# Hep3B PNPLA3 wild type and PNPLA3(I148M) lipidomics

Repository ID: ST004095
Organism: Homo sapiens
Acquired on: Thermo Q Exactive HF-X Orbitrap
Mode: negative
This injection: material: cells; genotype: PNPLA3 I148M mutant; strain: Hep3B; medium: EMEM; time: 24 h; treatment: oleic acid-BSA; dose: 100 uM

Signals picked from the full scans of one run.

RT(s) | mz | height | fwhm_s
1221 | 371.9009 | 5.5e4 | 21
1222 | 248.8887 | 2.5e5 | 22
1222 | 248.9749 | 2.0e5 | 6
1222 | 357.0110 | 7.3e4 | 21
1222 | 248.9929 | 7.0e4 | 22
1222 | 1486.0623 | 4.5e4 | 5
1222 | 439.8881 | 4.4e4 | 18
1222 | 295.9542 | 4.1e4 | 15
1222 | 229.1441 | 3.9e4 | 42
1223 | 953.7806 | 2.1e5 | 5
1223 | 385.9385 | 2.1e5 | 19
1223 | 247.8196 | 1.2e5 | 21
1223 | 407.1685 | 5.5e4 | 21
1223 | 308.9158 | 5.4e4 | 18
1223 | 695.6547 | 4.6e4 | 21
1223 | 328.9802 | 4.3e4 | 20
1223 | 396.9674 | 4.1e4 | 18
1223 | 210.9985 | 4.1e4 | 21
1223 | 522.9141 | 3.8e4 | 16
1223 | 402.9844 | 1.1e5 | 19
1223 | 248.9358 | 9.3e4 | 9
1223 | 221.8784 | 7.1e4 | 22
1223 | 678.6846 | 4.7e4 | 23
1223 | 956.8650 | 4.7e4 | 6
1223 | 797.6022 | 3.7e4 | 20
1224 | 468.8965 | 7.4e4 | 6
1224 | 744.5978 | 6.0e4 | 21
1224 | 1011.8707 | 5.2e4 | 11
1224 | 372.9016 | 4.2e4 | 20
1224 | 367.9605 | 3.8e4 | 16
1225 | 536.8838 | 9.3e4 | 18
1225 | 514.8927 | 9.1e4 | 7
1225 | 1459.0423 | 8.8e4 | 10
1225 | 1484.0545 | 6.1e4 | 12
1225 | 436.9489 | 5.2e4 | 20
1225 | 394.8916 | 4.8e4 | 14
1225 | 1433.0263 | 4.5e4 | 12
1225 | 265.9375 | 4.3e4 | 21
1226 | 378.9182 | 3.1e5 | 21
1226 | 334.9971 | 1.7e5 | 21
1226 | 204.9699 | 1.7e5 | 20
1226 | 362.9410 | 1.4e5 | 64
1226 | 446.9055 | 1.3e5 | 20
1226 | 400.9091 | 1.3e5 | 19
1226 | 521.9130 | 1.2e5 | 8
1226 | 513.4511 | 7.3e4 | 21
1226 | 430.9285 | 6.0e4 | 15
1226 | 691.6970 | 5.6e4 | 22
1226 | 705.7129 | 5.6e4 | 21
1226 | 231.9851 | 5.4e4 | 23
1226 | 230.9313 | 5.3e4 | 21
1226 | 291.0333 | 4.6e4 | 10
1226 | 240.9283 | 3.7e4 | 19
1227 | 286.0267 | 2.4e5 | 20
1227 | 1003.7969 | 1.3e5 | 4
1227 | 584.5323 | 7.9e4 | 21
1227 | 569.5141 | 6.2e4 | 12
1227 | 298.9571 | 5.9e4 | 15
1227 | 531.4084 | 4.8e4 | 31
1227 | 538.9593 | 4.3e4 | 16
1227 | 588.8973 | 4.0e4 | 14
1228 | 1465.9665 | 1.9e5 | 4
1228 | 1365.9732 | 1.5e5 | 4
1228 | 1565.9609 | 1.5e5 | 4
1228 | 1265.9798 | 1.4e5 | 5
1228 | 915.7657 | 1.1e5 | 4
1228 | 608.6067 | 6.8e4 | 23
1228 | 1765.9437 | 6.4e4 | 4
1228 | 640.5950 | 5.1e4 | 21
1228 | 1165.9856 | 4.9e4 | 4
1228 | 265.1477 | 4.8e4 | 7
1228 | 249.2041 | 4.2e4 | 16
1228 | 371.0443 | 4.1e4 | 21
1229 | 889.7498 | 6.3e4 | 4
1230 | 267.0098 | 1.8e5 | 21
1230 | 980.8003 | 1.6e5 | 5
1230 | 250.1085 | 1.3e5 | 21
1230 | 348.9539 | 1.3e5 | 20
1230 | 218.8775 | 6.8e4 | 23
1230 | 387.1023 | 5.2e4 | 21
1230 | 356.1438 | 4.3e4 | 21
1231 | 430.0690 | 7.9e4 | 21
1231 | 977.7811 | 7.4e4 | 5
1231 | 280.9664 | 4.8e4 | 21
1231 | 748.6190 | 3.9e4 | 14
1231 | 238.9315 | 1.3e5 | 21
1231 | 813.5974 | 7.7e4 | 20
1231 | 735.5814 | 6.3e4 | 14
1231 | 710.6497 | 4.9e4 | 21
1231 | 333.9378 | 4.6e4 | 18
1232 | 527.4666 | 3.3e5 | 21
1232 | 452.9224 | 2.9e5 | 21
1232 | 499.4352 | 2.0e5 | 21
1232 | 504.9364 | 1.3e5 | 5
1232 | 274.9763 | 1.1e5 | 19
1232 | 248.9884 | 7.5e4 | 19
1232 | 541.4825 | 7.3e4 | 21
1232 | 374.9064 | 6.7e4 | 15
1232 | 470.9717 | 5.9e4 | 10
1232 | 373.0491 | 4.7e4 | 21
